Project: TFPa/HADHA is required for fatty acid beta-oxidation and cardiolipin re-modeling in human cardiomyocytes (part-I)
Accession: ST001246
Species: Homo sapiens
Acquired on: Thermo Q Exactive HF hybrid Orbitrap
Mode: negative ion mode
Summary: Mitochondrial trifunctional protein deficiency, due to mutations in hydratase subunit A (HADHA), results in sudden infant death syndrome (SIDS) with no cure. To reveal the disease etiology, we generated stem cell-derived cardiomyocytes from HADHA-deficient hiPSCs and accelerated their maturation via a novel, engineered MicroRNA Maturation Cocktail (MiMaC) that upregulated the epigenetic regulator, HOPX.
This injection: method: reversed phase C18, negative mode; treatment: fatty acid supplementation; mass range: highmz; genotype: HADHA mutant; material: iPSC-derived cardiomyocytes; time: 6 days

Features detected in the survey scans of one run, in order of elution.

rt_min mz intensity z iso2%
4.67 1612.114 2.6e4 - -
4.67 1798.117 2.4e4 1 78
4.67 1750.113 2.1e4 1 87
4.67 1654.112 2.1e4 - -
4.67 1754.139 2.0e4 1 -
4.67 1683.110 2.0e4 1 -
4.67 1668.120 1.7e4 - -
4.67 1681.090 1.6e4 - -
4.67 1331.806 1.5e4 1 -
4.67 1613.091 3.4e4 - -
4.67 1700.099 3.0e4 - -
4.67 1535.082 2.4e4 1 -
4.67 1775.131 1.7e4 - -
4.67 1580.110 1.6e4 1 -
4.68 1669.133 5.2e4 1 49
4.68 1271.786 3.0e4 1 -
4.68 1697.075 2.7e4 1 -
4.68 1643.111 1.2e5 1 -
4.68 1600.083 7.5e4 1 75
4.68 1693.137 4.3e4 1 -
4.68 1550.083 3.9e4 1 -
4.68 1584.087 3.8e4 - -
4.68 1598.080 3.5e4 - -
4.68 1745.078 3.1e4 1 107
4.68 1606.085 2.9e4 1 -
4.68 1630.075 2.9e4 1 63
4.68 1638.104 2.8e4 - -
4.68 1706.097 1.7e4 1 82
4.68 1723.098 8.7e4 1 107
4.68 1653.112 4.1e4 - -
4.68 1609.083 3.4e4 1 59
4.68 1548.071 2.6e4 - -
4.68 1685.123 2.5e4 1 -
4.68 1531.083 1.6e4 - -
4.69 1649.081 1.2e5 - -
4.69 1675.097 7.2e4 1 54
4.69 1575.060 2.7e4 - -
4.69 1615.087 4.7e4 - -
4.69 1576.089 7.8e4 1 74
4.69 1599.079 3.0e4 - -
4.69 1475.075 1.6e4 - -
4.69 1652.106 8.0e4 - -
4.69 1639.108 2.4e4 - -
4.69 1665.084 2.1e4 1 -
4.69 1592.079 1.1e5 - -
4.69 1590.068 1.1e5 - -
4.69 1640.092 8.9e4 1 102
4.69 1616.079 8.7e4 1 -
4.69 1672.066 7.7e4 1 67
4.69 1624.072 6.3e4 1 -
4.69 1556.102 5.8e4 1 -
4.69 1492.055 5.4e4 1 46
4.69 1614.074 4.6e4 - -
4.69 1588.087 4.4e4 - -
4.69 1545.072 4.3e4 - -
4.69 1453.100 4.2e4 1 -
4.69 1574.072 4.2e4 - -
4.69 1603.114 4.0e4 - -
4.69 1670.047 3.8e4 1 -
4.69 1500.061 3.6e4 1 63
4.69 1289.772 3.3e4 1 -
4.69 1728.132 2.8e4 1 -
4.69 1496.050 2.8e4 - -
4.69 1582.105 2.5e4 1 -
4.69 1527.077 2.4e4 - -
4.69 1525.051 2.1e4 - -
4.69 1365.043 2.0e4 1 -
4.69 1605.099 1.8e4 - -
4.69 1647.055 1.7e4 - -
4.69 1480.057 1.7e4 1 -
4.69 1536.104 1.7e4 - -
4.69 1695.046 1.6e4 1 -
4.70 1451.053 1.7e4 - -
4.71 1591.071 1.1e5 - -
4.71 1547.113 9.5e4 1 -
4.71 1529.113 7.0e4 - -
4.71 1506.075 6.8e4 1 -
4.71 1523.079 5.1e4 - -
4.71 1532.091 4.8e4 1 44
4.71 1549.088 3.8e4 - -
4.71 1524.061 3.8e4 - -
4.71 1526.078 3.2e4 - -
4.71 1497.044 2.8e4 1 79
4.71 1608.051 2.2e4 - -
4.71 1989.327 1.7e4 - -
4.71 1446.032 6.9e4 1 74
4.71 1605.124 1.8e4 - -
4.71 1963.313 1.5e4 1 -
4.71 1564.061 7.9e4 - -
4.71 1913.295 6.9e4 1 71
4.71 1892.849 3.6e4 1 -
4.71 1918.855 2.8e4 1 -
4.71 1427.030 2.6e4 - -
4.72 1467.117 9.7e4 - -
4.72 1528.105 6.7e4 - -
4.72 1867.363 4.7e4 1 -
4.72 1867.860 4.4e4 1 -
4.72 1530.118 4.2e4 - -
4.72 1879.870 4.0e4 - -
4.72 1842.849 3.3e4 1 -
